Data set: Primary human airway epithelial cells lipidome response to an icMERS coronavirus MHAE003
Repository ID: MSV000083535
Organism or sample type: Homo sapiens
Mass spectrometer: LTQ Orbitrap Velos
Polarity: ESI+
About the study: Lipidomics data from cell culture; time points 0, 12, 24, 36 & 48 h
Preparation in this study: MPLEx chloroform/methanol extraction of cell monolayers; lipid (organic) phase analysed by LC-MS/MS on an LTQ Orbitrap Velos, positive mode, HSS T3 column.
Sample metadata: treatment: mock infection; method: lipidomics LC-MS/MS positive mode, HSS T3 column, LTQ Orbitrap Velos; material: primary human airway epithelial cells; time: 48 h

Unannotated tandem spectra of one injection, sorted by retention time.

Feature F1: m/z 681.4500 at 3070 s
663.4437,84
609.3911,3
607.3813,100
606.3776,18
605.3699,2
553.3339,5
552.3306,2
551.3187,39
550.3160,16
497.2759,4
496.2699,2
495.2575,2
264.2687,3

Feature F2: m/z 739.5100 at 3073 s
722.4424,100
720.7534,2
681.7091,8
680.5804,10
648.6777,8
641.4973,4
598.6604,35
597.6472,3
475.4736,3
365.4352,4
184.0941,3

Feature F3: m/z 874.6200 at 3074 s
856.8765,21
856.1125,6
839.9238,6
816.9479,5
798.8622,3
761.8502,4
757.7592,43
756.8276,3
690.8701,4
689.8275,100
680.6112,15
679.6503,17
605.9184,5
581.7048,6
575.2379,4
283.1455,3
196.1954,86
195.0544,59

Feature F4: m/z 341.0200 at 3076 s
341.0178,100
326.9641,1
324.9866,20
310.9686,1
91.0577,1

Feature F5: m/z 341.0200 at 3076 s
327.2570,3
326.0629,11
325.1371,100
323.3809,13
296.1673,3
269.9570,4
268.8471,3

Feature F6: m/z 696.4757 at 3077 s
679.6784,55
678.7715,44
677.8928,17
651.6292,77
650.6050,7
648.7449,13
640.6143,100
639.7218,25
638.7423,12
633.7971,7
622.7556,12
584.5893,7
541.5956,7
476.4437,38
475.4921,23
420.3877,28
419.4115,22
363.3742,7

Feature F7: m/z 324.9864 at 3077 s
313.6660,9
306.7839,66
293.2852,17
285.0865,6
279.2810,14
278.3462,13
269.9682,7
269.3343,100
257.9016,7
255.3223,16
247.1037,17
221.1110,13
207.1387,10
191.2081,7
158.1630,6
153.0862,8
111.0667,7
71.0872,24

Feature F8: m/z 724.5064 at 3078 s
679.4470,10
661.4381,95
623.3840,4
607.3915,5
605.3755,100
551.3279,8
549.3124,40
495.2659,5
493.2499,4
184.0732,9

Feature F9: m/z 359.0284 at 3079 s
244.2841,56
239.7258,57
193.8463,60
187.0721,66
149.1714,68
110.0873,58
95.0857,100
93.9797,63

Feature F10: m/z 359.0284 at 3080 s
349.3082,47
343.3738,17
342.3433,53
341.4096,100
327.3071,37
323.3627,15
303.3347,22
285.2770,26
275.3292,19
263.3203,28
227.1902,19
220.1952,14
193.2109,12
176.1408,21
162.1178,15
125.1142,13
123.0531,16
119.0627,12

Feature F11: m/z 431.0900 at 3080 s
361.0256,100
360.0287,20
359.0285,21
344.9942,9
343.0154,42
342.0178,8
341.0173,8
326.9835,16
227.0386,6
225.0428,8
202.1306,13
201.1272,15
169.0515,7
168.0548,4
167.0553,22
151.0414,19
150.0436,8
149.0448,54

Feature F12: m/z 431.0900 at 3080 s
361.1888,4
343.8426,10
343.1617,100
342.2012,22
341.2000,20

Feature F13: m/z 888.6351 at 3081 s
872.9114,10
871.9562,35
857.9191,16
844.8400,24
831.8184,16
813.9139,9
788.6772,14
758.8051,30
757.8475,14
749.8279,9
704.8605,11
629.7496,30
628.7301,10
627.7100,19
603.6763,100
287.2458,26
211.2021,32
210.2186,87

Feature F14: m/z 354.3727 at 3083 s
337.3953,38
335.9151,4
267.2033,6
175.2159,56
103.1333,100

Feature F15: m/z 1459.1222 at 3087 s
940.6475,4
939.8737,100
770.8049,9
756.8070,85
717.8275,3
703.8265,51
685.8383,2

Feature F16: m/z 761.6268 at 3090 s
743.8914,16
729.8945,6
703.8843,11
671.6904,7
620.8163,46
602.7822,8
590.3456,7
585.0402,5
578.0861,5
576.7734,100
575.7476,11
523.4950,7
505.7575,6
342.2078,4
283.3387,8
281.2188,6
185.1032,10
184.2112,76

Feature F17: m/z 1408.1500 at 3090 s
888.8809,21
887.8882,75
886.9080,48
718.7969,4
717.8108,3
705.7711,25
704.7941,100
703.7887,80
686.7885,3
685.8126,2

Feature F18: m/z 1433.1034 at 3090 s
914.8872,2
913.8209,100
744.7899,7
730.7107,78
717.8566,3
703.7406,56
685.8241,3

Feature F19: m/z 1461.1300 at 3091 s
941.8896,31
940.8978,100
939.8890,68
771.8900,9
770.8035,7
758.8139,20
757.8171,77
756.8074,68
731.8641,3
730.7801,5
718.8665,3
717.9229,2
705.8311,12
704.8193,47
703.8395,42

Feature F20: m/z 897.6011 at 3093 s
879.9618,35
839.9236,39
839.1641,39
838.5144,25
785.1127,27
780.8793,95
772.1050,18
757.0020,58
722.2461,48
714.0531,30
703.9373,100
651.5082,16
639.1097,19
627.6454,16
547.5317,32
445.7955,17
337.2349,68
336.3039,17

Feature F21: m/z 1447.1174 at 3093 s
928.6243,3
927.8534,100
758.7959,7
744.7880,76
744.1472,4
717.9280,3
703.7877,54

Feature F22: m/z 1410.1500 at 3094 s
186.0777,11
185.0769,23
184.0733,100
124.9998,12
98.9842,4

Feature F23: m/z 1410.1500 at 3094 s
890.8658,10
889.9065,51
888.9283,73
887.9862,55
886.9519,18
720.8775,2
719.9039,3
718.8842,3
707.8232,9
706.8107,51
705.8257,100
704.8284,90
703.8215,32
687.9031,2
686.7866,2

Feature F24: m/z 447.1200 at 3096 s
431.0949,4
361.0258,100
360.0293,14
359.0281,15
343.0149,35
342.0165,8
341.0184,6
338.9256,3
225.0460,4
223.0623,4
184.0714,5
177.1610,3
167.0553,11
151.0411,12
149.0449,29

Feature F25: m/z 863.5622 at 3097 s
846.7983,4
845.9084,100
825.4684,2
808.2473,2
805.6930,3
804.8351,4
746.8245,4
732.8499,17
731.9138,6
730.7366,6
725.9070,2
678.7306,4
603.7847,42
583.6261,4
539.7014,6
538.9730,2
521.8223,21
520.7661,13

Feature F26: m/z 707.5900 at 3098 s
188.0814,3
187.0810,12
186.0775,53
185.0768,42
184.0732,100
125.0001,2

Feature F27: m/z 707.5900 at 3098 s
689.8201,12
688.7711,15
187.2059,7
186.1816,38
185.1952,39
184.1878,100

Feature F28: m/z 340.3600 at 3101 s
340.3575,100
324.9868,11
283.2629,2
102.0914,1
91.0578,1

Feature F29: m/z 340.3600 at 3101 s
325.1459,100
323.3913,24
298.3645,14
281.3130,3
277.3492,4
275.7352,3
263.2679,3
242.2826,5
235.1590,4
226.1704,5
219.0098,4
218.2413,3
196.2162,3
183.0147,4
175.2081,3
165.2072,3
152.1623,5
104.1308,3

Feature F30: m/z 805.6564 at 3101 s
628.2612,4
622.4903,11
621.5624,3
509.4154,3
494.8976,3
475.8633,3
448.2187,5
387.8658,4
310.2822,6
309.2784,22
213.2663,3
186.0766,5
185.0773,14
184.0731,100
146.9817,11
122.0716,4
103.1229,83
98.9539,3
